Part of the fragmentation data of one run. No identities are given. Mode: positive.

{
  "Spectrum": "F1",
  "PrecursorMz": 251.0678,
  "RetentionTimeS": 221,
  "x": [81.0687,133.1002,136.1113,143.0883,145.1027,148.1094,151.1389,155.1081,159.1189,187.1526,191.1059,195.0631,204.1362,217.1061,221.1083,234.1897,238.0839,251.0699],
  "rel": [8,9,8,26,11,8,12,7,13,9,9,8,7,11,9,7,7,100]
}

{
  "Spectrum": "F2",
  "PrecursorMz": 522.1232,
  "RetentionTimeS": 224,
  "x": [109.1018,123.1182,135.1202,137.1299,230.0453,231.0524,259.0467,265.0837,274.0714,275.0743,276.0739,281.0786,287.2377,305.2476,306.2522,307.2592,478.1310,522.1239],
  "rel": [7,4,7,6,3,10,5,4,100,13,4,4,5,19,5,4,4,43]
}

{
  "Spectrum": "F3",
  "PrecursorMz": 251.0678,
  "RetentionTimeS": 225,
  "x": [97.0269,101.0206,105.0471,122.1055,124.1206,132.0880,135.1111,152.1253,159.0338,179.0919,198.1379,201.0405,211.0217,215.1081,229.1295,233.1127,233.1864,251.0694],
  "rel": [8,8,10,8,8,10,8,13,11,11,7,9,9,11,10,10,10,100]
}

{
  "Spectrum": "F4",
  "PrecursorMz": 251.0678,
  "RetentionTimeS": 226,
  "x": [85.0261,105.0316,123.0182,127.0420,143.0798,145.1041,147.0279,162.0999,163.1016,164.8996,184.9779,187.1050,196.0953,204.0768,205.0869,214.1840,233.1208,251.0696],
  "rel": [8,28,7,12,7,13,9,7,8,9,8,17,9,8,9,9,30,100]
}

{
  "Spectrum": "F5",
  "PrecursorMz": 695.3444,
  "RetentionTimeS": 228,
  "x": [207.0657,331.0830,356.0869,361.0570,389.1218,390.1261,391.1015,392.1060,447.2901,448.2992,475.2865,591.3351,609.3444,610.3459,651.3558,652.3599,653.3667,695.3451],
  "rel": [7,7,5,6,43,9,43,6,19,5,19,8,25,10,78,23,6,100]
}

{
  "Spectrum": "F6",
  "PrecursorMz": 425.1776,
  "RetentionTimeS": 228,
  "x": [83.0845,84.0451,85.0266,85.0668,121.0646,177.0520,203.0493,239.0928,245.0643,255.0058,289.0537,290.0510,319.1548,337.1394,365.1834,423.1666,423.2632,425.1816],
  "rel": [5,3,5,4,3,3,5,3,6,3,73,11,3,3,3,20,3,100]
}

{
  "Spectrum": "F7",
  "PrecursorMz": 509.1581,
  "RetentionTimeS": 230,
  "x": [163.0878,165.0911,227.0567,241.1940,251.0682,252.0679,258.1177,269.0765,281.0786,282.0794,299.0871,300.0916,309.2750,447.2051,463.2306,489.3255,506.1754,507.2187],
  "rel": [4,27,4,3,78,14,3,8,100,18,22,8,3,3,4,5,4,28]
}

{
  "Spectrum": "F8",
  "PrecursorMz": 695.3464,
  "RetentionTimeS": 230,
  "x": [177.0547,207.0663,255.1374,273.1487,274.1510,291.1588,328.1528,389.1237,391.1030,447.2888,475.2865,591.3358,609.3426,610.3570,651.3558,652.3578,653.3640,695.3474],
  "rel": [4,8,6,21,6,8,8,10,8,9,11,6,16,5,41,13,5,100]
}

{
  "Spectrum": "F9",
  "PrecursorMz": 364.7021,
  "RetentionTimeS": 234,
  "x": [86.0956,87.0999,91.0588,126.0543,136.0760,137.0773,138.1255,155.0818,167.0876,185.0921,188.1059,193.1153,195.1140,196.1133,224.1046,242.1146,327.1865,339.1689],
  "rel": [100,6,4,4,25,5,11,4,5,8,6,5,4,5,10,13,6,9]
}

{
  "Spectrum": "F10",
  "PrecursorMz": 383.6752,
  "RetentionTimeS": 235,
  "x": [130.0639,215.0772,257.0773,288.1492,298.1353,304.1313,313.1432,354.6696,360.6670,361.1743,368.6722,369.1772,369.6766,374.6716,375.1709,375.6776,376.6853,383.6758],
  "rel": [2,1,1,2,2,2,5,2,3,3,4,2,2,10,6,2,2,100]
}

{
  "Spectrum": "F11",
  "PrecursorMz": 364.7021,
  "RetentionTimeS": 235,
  "x": [86.0953,109.0781,126.0551,136.0774,157.0960,158.0724,167.0804,182.0260,185.0957,193.1240,197.0449,221.0960,224.1020,242.1204,318.1465,332.1622,339.1770,340.1737],
  "rel": [100,4,7,15,6,5,7,4,5,4,6,7,10,9,4,5,11,6]
}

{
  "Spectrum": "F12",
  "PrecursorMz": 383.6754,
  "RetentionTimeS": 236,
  "x": [130.0658,137.1332,147.0466,215.0306,245.0802,257.0773,258.0841,271.0931,304.1044,313.1451,341.1085,361.1710,368.6777,369.1755,374.6648,375.1682,376.6825,383.6750],
  "rel": [15,4,4,3,6,4,3,4,4,30,5,3,5,3,7,6,4,100]
}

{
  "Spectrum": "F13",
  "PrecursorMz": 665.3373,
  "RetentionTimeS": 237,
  "x": [135.1149,169.1027,177.0568,189.0945,207.0629,298.1523,301.0735,340.1170,345.2399,355.1179,376.1477,376.6570,399.2736,401.2774,579.3291,621.3464,622.3486,665.3376],
  "rel": [16,17,16,26,31,15,22,39,20,17,33,22,25,18,17,51,19,100]
}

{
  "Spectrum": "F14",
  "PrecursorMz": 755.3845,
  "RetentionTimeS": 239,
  "x": [107.0866,127.0381,137.0949,165.0911,166.0934,177.0525,207.0683,307.2298,337.2410,339.2542,355.1132,489.3208,490.3222,507.3306,709.3928,713.3371,753.3910,755.3797],
  "rel": [5,7,5,100,5,11,5,5,10,5,5,23,12,9,8,9,22,7]
}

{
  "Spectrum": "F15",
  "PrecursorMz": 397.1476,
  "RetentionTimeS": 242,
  "x": [81.0683,107.0844,129.0878,145.0517,178.0769,185.0133,185.0829,193.1228,207.0614,210.1021,214.0767,222.0855,229.0883,279.0898,331.0508,359.0815,391.1777,397.1486],
  "rel": [10,11,11,11,11,11,10,11,14,11,10,12,12,11,11,13,12,100]
}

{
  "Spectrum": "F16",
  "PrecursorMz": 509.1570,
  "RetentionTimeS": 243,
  "x": [111.1152,145.0516,165.0896,167.1434,197.1323,247.2420,251.0681,252.0716,269.0760,281.0793,282.0840,291.2680,299.0919,300.0961,329.1904,463.2307,507.1686,507.2214],
  "rel": [6,6,7,6,7,7,72,15,16,100,17,8,13,8,6,15,9,71]
}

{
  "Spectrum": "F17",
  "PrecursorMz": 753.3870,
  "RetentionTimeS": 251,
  "x": [145.0487,207.0684,242.0765,487.3320,505.3329,506.3404,533.3337,534.3303,547.3427,649.3741,650.3732,667.3935,668.3925,709.4001,710.4034,711.3990,751.3828,753.3848],
  "rel": [5,4,4,4,21,3,18,5,4,7,4,23,10,58,21,6,6,100]
}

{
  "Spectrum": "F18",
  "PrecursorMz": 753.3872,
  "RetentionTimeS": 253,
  "x": [207.0654,381.0973,487.3205,505.3326,506.3379,533.3268,534.3341,547.3498,649.3757,650.3822,667.3929,668.3958,709.3990,710.4039,711.3988,751.3344,751.4045,753.3865],
  "rel": [5,9,5,14,6,20,6,5,11,6,26,6,73,28,5,3,3,100]
}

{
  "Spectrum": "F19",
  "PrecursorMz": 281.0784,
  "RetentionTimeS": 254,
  "x": [112.9903,115.0556,119.0158,119.0877,123.0817,126.9685,153.0932,159.0041,161.1343,188.0619,192.0997,192.9958,195.1163,201.1670,215.1115,262.0979,279.1950,281.0823],
  "rel": [4,4,6,4,6,4,4,8,4,5,6,4,4,4,5,7,5,100]
}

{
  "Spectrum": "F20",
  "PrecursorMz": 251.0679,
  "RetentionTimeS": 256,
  "x": [121.0983,136.0886,139.0776,151.1170,163.0751,193.0816,194.0857,218.0582,221.1266,234.0962,251.0688],
  "rel": [7,6,9,9,8,8,11,9,5,9,100]
}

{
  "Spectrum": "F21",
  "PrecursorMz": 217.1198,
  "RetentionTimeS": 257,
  "x": [112.0847,126.9550,132.0827,133.0725,135.0704,137.1306,145.0973,161.0369,161.1317,170.0405,172.1205,188.0478,193.0557,198.1096,201.1147,206.0444,207.0484,217.1221],
  "rel": [8,5,7,4,5,6,13,8,5,15,4,12,24,4,5,5,13,100]
}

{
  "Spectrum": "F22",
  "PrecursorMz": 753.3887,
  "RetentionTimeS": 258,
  "x": [105.0169,127.0381,175.0366,181.0866,181.1234,213.1112,259.0977,467.3015,505.3315,506.3411,533.3301,667.3834,668.3870,709.3950,710.4007,711.4035,751.3802,753.3923],
  "rel": [4,5,4,4,7,5,6,3,15,4,13,14,8,57,14,5,14,100]
}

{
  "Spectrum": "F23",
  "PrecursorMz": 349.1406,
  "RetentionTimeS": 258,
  "x": [98.9746,109.0290,137.1289,168.0733,203.1899,233.1943,242.0473,244.0594,258.1196,274.0302,290.0651,300.0459,317.1684,318.0626,319.0933,333.0852,334.0885,349.1421],
  "rel": [4,4,5,4,5,4,6,5,4,5,4,7,4,9,4,14,7,100]
}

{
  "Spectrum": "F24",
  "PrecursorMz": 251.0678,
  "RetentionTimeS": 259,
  "x": [84.9621,116.9848,120.0910,133.0281,145.0618,147.1203,161.1304,173.0329,175.1396,184.0761,187.0766,189.0434,191.1013,192.0648,199.0780,201.0702,217.0721,251.0679],
  "rel": [8,12,7,11,11,13,8,7,11,11,9,8,10,8,9,15,8,100]
}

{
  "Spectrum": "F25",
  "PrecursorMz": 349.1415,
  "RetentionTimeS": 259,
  "x": [95.0835,128.9839,199.1522,217.1322,230.1147,233.1888,234.1939,257.0399,272.0595,286.0009,291.1212,314.0306,315.0742,323.0910,333.0674,339.0154,347.1767,349.1430],
  "rel": [5,3,3,4,3,16,8,4,4,4,4,4,4,5,5,5,4,100]
}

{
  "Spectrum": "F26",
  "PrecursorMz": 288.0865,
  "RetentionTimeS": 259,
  "x": [86.9080,117.0701,133.1003,139.1792,163.0403,182.1092,184.0393,188.0455,216.0618,229.0858,230.0466,245.0660,251.0686,269.1205,273.0617,274.0677,275.0591,288.0879],
  "rel": [2,2,2,2,3,2,5,2,7,10,5,12,2,2,41,4,2,100]
}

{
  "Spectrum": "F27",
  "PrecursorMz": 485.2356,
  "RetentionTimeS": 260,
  "x": [95.0481,121.0660,121.1011,129.0735,175.1126,201.0549,219.1760,227.0666,229.0506,229.0907,259.0954,260.0959,379.2157,381.1902,399.1993,400.2020,401.2058,485.2357],
  "rel": [3,5,3,3,4,6,3,6,6,6,71,9,3,5,60,14,3,100]
}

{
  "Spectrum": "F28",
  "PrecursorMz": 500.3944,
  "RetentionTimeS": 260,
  "x": [81.0705,83.0899,127.0364,145.0995,147.1174,196.1652,198.1840,201.1641,219.1737,229.0830,236.1201,259.0977,480.3647,482.3852,483.3884,484.4002,498.3800,500.3994],
  "rel": [30,9,13,11,9,12,47,11,11,11,9,55,19,100,32,9,47,67]
}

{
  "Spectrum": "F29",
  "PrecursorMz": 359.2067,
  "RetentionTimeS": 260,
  "x": [93.0694,133.1041,139.0750,163.0766,179.0888,179.1414,211.0655,229.0949,241.1375,272.0513,314.0755,323.1844,326.0739,329.0738,339.0873,341.1991,344.0930,347.1036],
  "rel": [45,47,46,52,45,58,64,69,46,43,48,100,50,59,66,58,68,81]
}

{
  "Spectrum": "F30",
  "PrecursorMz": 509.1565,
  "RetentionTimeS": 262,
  "x": [191.0698,251.0686,252.0696,259.0960,260.0987,269.0733,271.0522,271.1630,281.0785,282.0772,289.0505,299.0901,301.0712,303.0854,403.1760,421.2139,489.2076,507.2186],
  "rel": [4,52,7,4,4,4,3,3,100,21,4,15,3,3,3,4,3,7]
}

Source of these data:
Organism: Citrus sinensis
Acquired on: maXis 4G
Study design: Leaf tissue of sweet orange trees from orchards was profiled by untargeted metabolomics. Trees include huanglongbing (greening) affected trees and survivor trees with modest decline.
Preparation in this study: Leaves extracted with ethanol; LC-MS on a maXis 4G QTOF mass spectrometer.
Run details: material: leaf; method: maXis 4G LC-MS; extract: ethanol
Data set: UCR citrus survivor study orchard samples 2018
